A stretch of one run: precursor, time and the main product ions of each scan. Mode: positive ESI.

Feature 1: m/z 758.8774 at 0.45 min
136.9406|16  218.9414|26  234.9170|16  300.9447|32  316.9183|58  398.9246|22  480.9273|61  496.9000|31  562.9163|17  562.9447|12  578.9043|68  594.8704|19  660.9034|24  758.8748|100

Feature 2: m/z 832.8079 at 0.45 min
234.9150|15  276.8992|14  292.8738|53  300.9359|20  332.9027|13  456.8749|25  472.8537|40  538.8927|20  554.8543|71  652.8418|16  734.8342|71  734.8866|15  750.7958|15  832.8110|100

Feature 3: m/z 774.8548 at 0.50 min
160.9016|7  218.9442|36  300.9442|19  316.9117|29  398.9256|11  427.1380|100  428.1346|89  578.9043|78

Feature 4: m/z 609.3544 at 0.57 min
116.9674|3  195.0347|30  425.1346|3  427.1260|1  437.1991|1  453.1671|2  454.1630|1  505.1452|1  549.1006|1  609.3552|100

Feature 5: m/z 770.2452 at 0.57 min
384.0817|18  409.1696|4  425.1337|100  426.1559|10  453.1721|8  454.1630|5

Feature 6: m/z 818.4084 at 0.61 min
119.0854|10  135.0801|3  281.1380|5  387.1795|19  404.2061|10  415.2107|100  432.2378|45  818.4062|17

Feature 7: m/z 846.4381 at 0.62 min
119.0856|12  135.0804|4  281.1381|9  295.1169|2  397.1993|2  415.2095|100  432.2364|40  846.4395|14

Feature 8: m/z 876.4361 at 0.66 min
119.0850|10  194.1154|23  252.1014|4  281.1371|9  415.2114|87  416.2172|10  417.2213|7  432.2318|34  437.1979|19  445.2093|100  460.2662|28  461.2687|43  462.2677|18  859.4058|7

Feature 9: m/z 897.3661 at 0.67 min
453.1655|100  483.1660|61  483.2437|2  897.3715|13

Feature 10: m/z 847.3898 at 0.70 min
119.0856|15  120.0890|4  135.0801|4  281.1381|7  282.1415|3  415.2104|100  416.2148|95  432.2371|40  433.2413|40

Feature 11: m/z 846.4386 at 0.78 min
119.0853|10  135.0798|3  281.1373|7  415.2089|100  432.2360|32  846.4385|10

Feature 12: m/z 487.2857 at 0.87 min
59.0627|17  119.0852|1  195.0322|2  469.3197|1  487.2787|100

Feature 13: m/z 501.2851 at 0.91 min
59.0622|100  59.0721|18  87.0938|17  119.0840|92  135.0796|22  195.0403|14  299.1561|17  367.0704|19  381.1383|26  419.1770|97  441.0955|21  466.3469|14  484.2504|15  484.3591|77

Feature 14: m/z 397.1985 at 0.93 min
107.0841|4  119.0850|100  129.0576|4  133.0623|10  135.0793|20  149.0199|14  217.1217|3  256.9667|8  263.1313|16  276.9281|6  277.0264|7  337.1951|4  380.2181|9  380.3195|6

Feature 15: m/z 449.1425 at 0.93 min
163.0176|4  260.9896|16  337.0248|33  337.2431|2  393.0849|85  431.8943|3  449.1460|100

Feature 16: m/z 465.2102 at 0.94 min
59.0612|15  297.1356|5  298.1270|7  317.2458|5  349.0927|1  354.1919|13  385.2746|3  405.1586|2  429.3320|3  429.3493|2  447.3360|1  448.2069|28  456.3358|1  465.2138|100

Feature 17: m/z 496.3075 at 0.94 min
83.0866|5  100.1106|13  119.0870|3  165.0956|2  195.0369|2  197.1888|2  283.1731|7  397.1984|3  437.1937|12  438.1984|4  455.1337|2  479.3550|4  479.3787|5  496.3031|100

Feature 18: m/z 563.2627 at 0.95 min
59.0617|12  59.0842|1  195.0240|1  195.0370|7  237.0796|1  393.0898|1  503.1330|1  503.3030|1  545.2974|1  557.3830|2  563.2640|100

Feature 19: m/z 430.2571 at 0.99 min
105.0740|3  119.0853|3  133.0642|100  251.1274|84  279.1224|13  281.2453|2  385.1972|15  395.1889|2  395.3073|4  413.1933|21  413.3228|2  430.2560|65

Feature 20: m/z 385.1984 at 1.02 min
105.0768|2  119.0863|3  130.0467|5  131.0842|2  133.0639|100  251.1256|38  264.9500|3  265.1435|3  283.1466|3  325.1705|4  350.2948|5  367.1860|11  368.2961|4  385.1984|5

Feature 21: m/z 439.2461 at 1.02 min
109.0996|6  111.0401|17  117.0692|12  119.0873|100  133.0659|14  239.1464|12  240.1536|4  256.9581|9  261.1137|32  403.3207|21  404.2586|11  422.2976|25  422.3319|16  422.3456|8

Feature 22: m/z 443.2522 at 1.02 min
59.0625|100  119.0860|28  120.0908|15  135.0828|5  147.1144|4  218.1285|4  263.1302|23  264.1270|19  323.2353|5  389.3450|30  389.3604|9  397.1830|9  398.2058|55  426.3104|23

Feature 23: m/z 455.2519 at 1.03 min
59.0625|35  59.0830|1  177.1637|1  384.3361|1  395.1707|2  420.3467|1  438.3564|4  455.2545|100

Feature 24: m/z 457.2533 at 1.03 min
59.0621|22  129.0544|2  133.1016|3  156.1421|2  161.1301|12  198.9909|2  292.9973|2  314.9879|2  337.2068|14  396.9298|2  396.9826|4  397.2294|2  440.2654|2  457.2509|100

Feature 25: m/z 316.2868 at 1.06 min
57.0720|4  69.0713|4  81.0712|4  83.0865|4  95.0853|4  109.1027|3  123.1153|3  141.1253|5  245.2246|12  253.2522|7  263.2379|17  281.2469|100  299.2568|78  316.2859|5

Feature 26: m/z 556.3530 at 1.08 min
100.1127|100  119.0876|87  230.2428|48  261.1102|55  263.1255|60  305.1944|29  327.1928|32  371.2335|32  457.2510|59  483.1714|45  497.2080|82  521.4060|44  521.4277|47  539.1447|48

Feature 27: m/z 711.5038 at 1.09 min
101.0952|2  133.0856|5  189.1493|1  195.0300|2  203.1565|8  516.3051|2  517.2982|6  564.3025|4  597.4466|11  614.4660|4  614.4987|10  631.1890|4  694.3795|3  711.5015|100

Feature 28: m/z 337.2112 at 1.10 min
59.0624|26  119.0857|4  133.0667|13  142.0778|4  157.1001|3  180.9797|1  187.1084|5  201.0454|4  216.9488|11  234.9615|6  256.9694|5  277.0268|2  279.0960|28  337.2120|100

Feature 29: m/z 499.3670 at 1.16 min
59.0646|100  275.2296|20  373.9787|70  481.3538|53  482.3080|53  499.3733|27

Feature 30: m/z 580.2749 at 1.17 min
89.0569|1  104.1049|5  104.1132|3  301.1465|13  302.1417|11  429.1753|1  453.1771|5  521.1721|3  521.2100|22  521.2430|3  571.4006|3  580.2773|100

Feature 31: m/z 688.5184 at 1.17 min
115.1188|2  173.1575|4  274.2727|88  494.3260|16  597.2313|2  653.2974|9  671.3112|8  671.4854|5  688.5172|100

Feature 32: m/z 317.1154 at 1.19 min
98.9850|1  109.1014|1  136.9323|7  141.1291|3  193.1339|2  196.9161|5  196.9509|8  246.2248|2  256.9601|11  264.2400|11  282.2491|15  300.2594|15  300.2751|9  317.1136|100

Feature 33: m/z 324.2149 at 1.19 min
65.0402|2  97.0630|3  101.0594|4  115.0750|4  149.0212|76  173.1258|4  201.0476|17  205.0840|43  279.0946|33  279.1614|100  289.1928|19  307.2049|10  307.2259|7  324.2119|71

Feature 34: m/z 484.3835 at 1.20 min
101.0575|4  133.0871|6  177.1128|7  184.0704|8  327.1986|9  403.3568|10  413.3265|6  413.3479|5  421.3571|10  431.3530|21  449.3566|14  467.3541|27  467.3786|24  484.3886|100

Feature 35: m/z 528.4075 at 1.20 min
89.0602|5  157.0426|4  229.2155|5  386.2681|5  387.2478|17  387.2763|7  475.3810|12  493.3609|7  493.3908|4  511.3694|17  511.3878|12  511.4118|14  519.8820|5  528.4050|100

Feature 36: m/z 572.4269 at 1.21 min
59.0495|3  87.0846|3  133.0869|3  274.2743|12  415.2549|9  449.1447|10  519.3978|2  537.4378|10  555.2982|3  555.3381|3  555.4069|21  563.9077|5  563.9269|4  572.4260|100

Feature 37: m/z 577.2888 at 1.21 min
59.0631|13  89.0593|1  195.0372|5  299.1046|1  419.1700|2  419.1867|14  456.9400|2  456.9596|4  577.2877|100

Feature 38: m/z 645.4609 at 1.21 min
59.0517|64  101.0612|31  101.1052|10  159.1366|65  195.0342|43  203.1597|30  367.1754|20  581.1983|100  628.4472|26  636.9351|26  636.9583|52

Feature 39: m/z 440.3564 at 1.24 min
89.0600|14  101.0579|3  133.0639|6  133.0850|10  139.0737|5  141.1610|2  149.0219|2  229.2149|10  273.1443|14  283.1770|18  289.1455|8  387.3112|5  423.3286|75  440.3535|100

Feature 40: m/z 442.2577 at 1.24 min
107.0858|3  119.0838|11  133.0641|5  135.0799|7  171.1154|3  199.1162|4  207.1001|8  217.1206|3  263.1280|24  397.2005|100  425.3252|6  442.2579|36

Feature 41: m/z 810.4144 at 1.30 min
133.0844|4  177.1102|2  207.1012|2  247.2057|2  263.1266|6  291.2313|6  335.2595|3  397.2000|100  414.2214|7  557.1668|3  616.1731|54  704.2388|3  793.5206|22  810.4262|9

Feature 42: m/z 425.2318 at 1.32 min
85.0303|27  99.0421|3  119.0916|3  133.0664|100  135.0776|14  233.1134|3  256.1648|11  291.1570|66  425.2340|58

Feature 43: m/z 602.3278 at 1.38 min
104.1073|6  184.0739|11  479.1897|2  486.2782|5  526.3237|3  544.3373|100  602.3264|30

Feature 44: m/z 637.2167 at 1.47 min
59.0628|11  116.9673|1  195.0350|18  349.1571|1  517.3497|3  520.3409|1  523.4114|1  539.8146|1  577.2206|1  577.2661|2  577.3741|5  620.4096|2  620.4385|1  637.2166|100

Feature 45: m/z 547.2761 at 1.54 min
59.0623|14  104.1070|9  119.0845|4  124.9999|2  184.0718|63  185.0762|18  195.0365|19  247.2025|3  427.1511|3  487.0255|5  529.3439|22  530.3731|14  545.5966|3  547.2780|100

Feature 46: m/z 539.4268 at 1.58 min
129.0517|5  401.2637|37  479.3230|53  485.3796|9  485.4403|18  503.4095|46  504.3861|9  521.4100|46  521.4312|100  522.4277|9

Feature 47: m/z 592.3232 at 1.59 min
119.0848|16  133.0689|5  195.0413|2  279.1260|8  413.1939|11  475.2285|6  518.3217|4  533.2732|4  533.2966|2  534.2880|11  547.2584|23  547.2811|5  575.4086|3  592.3262|100

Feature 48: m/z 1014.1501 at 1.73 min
104.1095|4  459.2475|34  518.3200|100  518.3653|2  519.3245|14  534.2711|3  1014.1459|27

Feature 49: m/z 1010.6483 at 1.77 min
459.2441|4  496.3405|4  496.3679|3  503.2398|3  518.3088|16  518.3314|5  520.3463|3  534.2916|11  544.3188|3  544.3401|4  756.3262|2  950.4340|3  991.6665|8  1010.6451|100

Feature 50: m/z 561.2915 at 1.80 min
59.0626|54  104.1068|13  195.0327|7  397.1620|8  501.1738|9  501.2398|13  502.2392|100  544.3792|8  559.5284|6

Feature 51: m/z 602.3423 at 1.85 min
119.0847|15  133.0622|2  195.0332|6  196.0365|3  269.1258|2  289.1421|3  403.1925|1  421.2020|11  423.2107|6  485.2572|2  539.2837|2  544.3360|7  557.2908|36  602.3464|100

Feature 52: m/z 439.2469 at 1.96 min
135.0802|3  263.1279|3  319.1937|100  337.2031|14  379.2174|14  439.2463|27

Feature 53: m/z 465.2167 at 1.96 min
119.0848|14  197.0706|17  220.1234|44  223.1503|13  225.0686|12  235.1466|100  236.1625|7  237.1617|34  281.1109|21  299.1175|8  313.1317|18  331.1454|56  409.1120|6  433.1617|7

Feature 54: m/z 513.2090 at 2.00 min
184.0741|7  185.0755|11  186.0765|13  195.0366|8  250.9937|2  328.2122|4  328.2941|3  457.1494|100  495.3542|6  495.3679|3  496.3900|7  513.2167|50

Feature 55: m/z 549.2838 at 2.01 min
59.0635|54  104.1088|19  119.0854|27  184.0731|26  185.0766|9  195.0337|9  264.1302|9  398.2039|14  435.1641|19  437.1968|18  490.2342|66  531.2647|10  531.3589|12  532.2740|100

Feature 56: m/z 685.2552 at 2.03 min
116.9682|14  195.0350|100  221.0905|2  430.0822|4  435.1714|6  491.3592|3  685.2478|68

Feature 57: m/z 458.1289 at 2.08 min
301.0180|15  315.1712|3  361.0417|6  371.0629|7  387.1003|3  401.0768|59  417.0835|3  417.1039|23  435.1140|29  441.2575|3  445.1216|9  458.1314|100

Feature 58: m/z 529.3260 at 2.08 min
104.1080|9  162.9472|6  184.0711|8  296.0645|5  327.2002|5  327.2960|12  329.2064|7  330.2071|15  445.1962|9  492.3351|9  499.7845|11  510.3536|8  512.4023|5  529.3267|100

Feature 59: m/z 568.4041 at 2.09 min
104.1075|2  184.0723|16  492.3437|8  510.3524|100  568.4069|11

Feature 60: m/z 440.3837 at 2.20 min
89.0611|17  90.0621|4  91.0667|3  133.0843|18  134.0882|11  135.0955|5  151.0981|5  196.1253|4  239.1488|35  240.1529|55  241.1546|70  423.2910|3  423.3559|72  440.3850|100

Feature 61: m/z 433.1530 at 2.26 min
147.0199|10  147.1145|3  175.0128|3  215.1440|6  223.0502|8  244.9954|5  271.2062|5  279.1113|6  321.0284|31  335.1767|15  375.8909|3  377.0897|65  416.2147|7  433.1510|100

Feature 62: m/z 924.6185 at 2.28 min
195.1232|29  377.3260|65  394.3501|100  531.2656|4  548.2751|2  548.3004|3  924.6183|10

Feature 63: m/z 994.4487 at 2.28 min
321.0336|5  377.0881|29  433.1495|28  489.2120|100  506.2387|40  506.2705|3  738.3018|9  865.2974|14  921.3371|7  921.3707|7  934.7580|5  977.4399|4  994.4536|35

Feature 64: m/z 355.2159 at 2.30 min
295.1936|100  313.2047|23  355.2157|10

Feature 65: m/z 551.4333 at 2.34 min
119.0863|27  120.0888|14  133.0656|5  134.0658|5  135.0764|5  237.1589|8  265.1306|9  295.1935|100  313.2030|29  400.2208|5  491.2384|5  510.1796|7  534.2885|84  551.4340|77

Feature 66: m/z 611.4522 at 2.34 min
295.1939|99  313.2064|30  355.2186|14  417.1616|3  490.2242|4  491.2306|3  551.4312|100  569.4411|9  576.4677|14  593.4775|3  594.3846|4  594.4621|4  594.4910|7  611.4474|29

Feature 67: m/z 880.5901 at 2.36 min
119.0855|7  151.0967|5  333.2990|5  350.3256|10  397.2007|8  411.1825|3  531.2722|100  548.3002|39  562.3199|2  820.5651|3  863.6031|2  880.5911|19

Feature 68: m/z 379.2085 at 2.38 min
76.0444|9  149.0225|34  195.0400|12  214.9568|17  217.0160|13  249.0520|38  251.1997|33  258.9711|8  308.2165|26  308.2281|22  326.2279|80  344.2396|18  362.2547|100  379.2055|34

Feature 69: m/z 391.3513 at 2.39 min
59.0628|60  116.9706|12  149.0227|100  167.0356|9  177.0883|9  195.0337|22  196.0354|19  197.0429|11  264.2419|7  286.2117|22  328.2624|26  356.2034|6  356.2993|6  391.3500|87

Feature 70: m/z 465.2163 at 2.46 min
119.0847|3  165.0424|4  205.1136|8  220.1267|42  223.1489|18  225.0551|6  225.0625|3  235.1485|69  237.1673|22  251.1428|4  281.1106|18  313.1378|9  331.1477|100  385.2921|9

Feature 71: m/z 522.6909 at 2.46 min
86.0954|4  104.1082|15  166.0603|5  184.0723|100  339.2948|2  504.3364|39

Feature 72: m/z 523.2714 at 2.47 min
59.0623|15  184.0717|8  195.0399|4  321.2185|5  403.2155|15  523.2675|100

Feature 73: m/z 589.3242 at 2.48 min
59.0631|16  119.0868|1  395.0615|1  395.0981|1  531.2430|1  531.2700|1  548.1549|1  587.4415|1  589.3265|100

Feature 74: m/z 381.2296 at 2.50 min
110.9807|2  321.2094|100  339.2188|18  340.1851|9  364.3075|2  381.2337|13

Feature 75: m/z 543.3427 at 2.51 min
104.1066|10  240.0934|2  329.2046|2  341.3124|2  443.2121|3  447.2055|2  459.2094|3  490.4372|2  506.3006|6  506.3629|15  513.8033|4  526.3555|2  526.4348|2  543.3452|100

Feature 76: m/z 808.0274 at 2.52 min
487.2757|20  524.3644|3  525.3929|3  546.3477|100  808.0209|16

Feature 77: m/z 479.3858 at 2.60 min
59.0616|8  89.0579|6  195.0321|36  283.1739|34  314.9824|6  321.2062|78  321.2236|12  339.2070|25  419.1809|100  443.3698|28  479.3820|51

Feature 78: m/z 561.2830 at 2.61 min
59.0628|11  195.0401|2  433.1736|1  441.1616|3  479.2053|3  543.3193|3  561.2834|100

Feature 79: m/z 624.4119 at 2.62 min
59.0622|31  165.0917|3  184.0699|3  219.1734|12  447.2165|4  503.2358|4  504.2361|3  506.2955|4  525.3679|4  525.3893|3  562.3141|25  562.3412|7  564.1934|3  624.4116|100

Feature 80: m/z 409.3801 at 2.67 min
89.0618|19  90.0635|5  133.0863|20  134.0891|8  151.0978|5  152.0992|3  177.1126|6  178.1169|3  195.1226|100  196.1273|61  392.3468|78  409.3741|49

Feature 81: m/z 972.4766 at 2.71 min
525.1787|2  581.2422|16  637.3034|100  638.3095|4  654.3302|25  972.4802|15

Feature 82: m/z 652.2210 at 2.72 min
184.0730|7  322.2161|2  417.2122|5  579.2192|5  579.2302|13  635.2849|100  637.3112|7

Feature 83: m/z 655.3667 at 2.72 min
337.0236|3  393.0857|3  394.0890|3  470.1198|2  525.1785|6  526.1822|12  581.2411|14  582.2429|35  637.3027|8  638.3043|100  639.3132|2

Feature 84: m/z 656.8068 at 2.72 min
394.0900|2  525.1785|3  526.1833|5  527.1823|11  581.2377|10  582.2437|11  583.2469|39  584.2466|3  637.3021|23  638.3041|5  639.3097|100  640.3148|8  654.3251|2  656.8089|5

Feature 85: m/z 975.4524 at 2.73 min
525.1729|5  581.2433|14  582.2444|8  637.2999|100  638.3066|49  639.3037|8  640.3056|6  654.3302|16  655.3328|9  656.3390|3  659.2822|68  660.2877|32  966.9573|5  975.4561|82

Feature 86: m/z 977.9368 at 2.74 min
637.2792|4  638.3052|3  639.3167|3  659.2838|100  659.7877|3  660.2861|37  695.3522|5  696.3719|4  977.9360|87

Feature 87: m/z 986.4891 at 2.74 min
581.2337|10  581.2543|4  637.3004|98  638.3057|9  654.3276|21  655.3333|4  659.2769|6  659.3117|5  660.2830|5  675.2564|10  676.2659|7  682.3560|100  683.3627|5  986.4955|25

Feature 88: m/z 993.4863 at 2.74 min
525.1992|4  581.2399|13  582.2405|7  582.2549|6  637.3035|100  638.2996|45  654.3270|29  655.3329|6  659.2960|4  675.2596|10  695.3590|76  696.3565|36  696.3904|4  993.4873|4

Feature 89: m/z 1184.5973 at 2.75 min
119.0851|3  397.1985|5  411.1808|2  531.2716|100  548.2969|9  637.3000|10  654.3251|3  1184.5966|37

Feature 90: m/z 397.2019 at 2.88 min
107.0872|4  119.0857|54  133.0638|6  133.0732|4  135.0777|5  149.0233|16  150.0249|13  216.9527|4  250.0877|6  256.9578|4  263.1312|25  379.3043|13  380.2059|15  397.1991|100

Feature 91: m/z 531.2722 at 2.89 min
91.0551|1  119.0858|57  133.0652|10  135.0806|1  235.1470|2  243.1036|2  261.1142|1  263.1277|10  279.1205|1  307.1167|5  397.2014|10  411.1801|7  531.2739|100

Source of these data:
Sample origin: Homo sapiens
Study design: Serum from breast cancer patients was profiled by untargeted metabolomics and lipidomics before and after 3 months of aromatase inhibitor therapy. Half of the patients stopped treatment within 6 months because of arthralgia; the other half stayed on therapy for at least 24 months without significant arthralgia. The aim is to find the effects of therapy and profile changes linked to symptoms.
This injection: time: 3 months; clinical group: stopped therapy within 6 months due to arthralgia; method: positive mode; treatment: aromatase inhibitor therapy; material: serum
Data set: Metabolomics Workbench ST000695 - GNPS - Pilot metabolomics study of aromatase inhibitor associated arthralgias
